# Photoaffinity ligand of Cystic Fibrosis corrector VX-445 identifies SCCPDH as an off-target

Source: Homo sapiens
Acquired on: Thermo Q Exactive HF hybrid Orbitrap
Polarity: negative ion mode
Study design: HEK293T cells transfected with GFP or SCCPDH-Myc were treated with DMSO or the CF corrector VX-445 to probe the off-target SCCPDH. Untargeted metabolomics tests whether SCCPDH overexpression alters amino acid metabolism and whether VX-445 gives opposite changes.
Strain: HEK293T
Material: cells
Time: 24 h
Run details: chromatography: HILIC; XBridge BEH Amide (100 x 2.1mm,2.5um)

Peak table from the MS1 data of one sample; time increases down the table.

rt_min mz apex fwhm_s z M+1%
1.80 505.011 2.5e4 18 - -
1.81 375.157 5.4e4 6 - -
1.81 116.928 1.7e5 6 - -
1.81 308.089 3.1e4 5 - -
1.81 283.067 3.0e4 6 - -
1.82 438.168 9.8e4 4 1 22
1.82 170.987 5.7e4 40 - -
1.82 267.075 4.2e4 7 - -
1.82 136.862 3.6e4 2 - -
1.82 483.009 2.9e4 17 - -
1.83 354.053 9.7e4 11 - -
1.83 245.102 4.9e4 5 - -
1.83 74.025 4.6e4 5 - -
1.84 204.981 5.5e4 9 - -
1.84 170.045 3.9e4 4 - -
1.84 385.141 2.5e4 3 - -
1.85 136.862 4.3e4 3 - -
1.87 160.841 5.1e4 3 - -
1.87 162.839 5.0e4 3 - -
1.87 144.066 7.5e4 4 - -
1.87 197.043 2.8e4 4 - -
1.87 342.088 4.1e4 10 - -
1.88 214.033 2.6e4 3 - -
1.89 106.041 2.3e5 1 - -
1.89 187.861 1.1e5 2 - -
1.89 189.858 7.7e4 2 - -
1.89 197.808 6.3e4 2 - -
1.89 141.867 4.0e4 2 - -
1.89 195.810 4.5e4 3 - -
1.89 136.862 4.2e4 2 - -
1.89 173.045 3.4e4 5 - -
1.89 199.805 3.1e4 2 - -
1.89 143.864 2.5e4 2 - -
1.90 122.893 8.2e4 9 - -
1.91 233.934 5.9e4 5 - -
1.93 158.082 1.7e5 5 - -
1.93 438.027 4.1e4 8 - -
1.93 201.997 3.6e4 4 - -
1.93 241.905 2.8e4 9 - -
1.94 103.920 2.1e5 2 - -
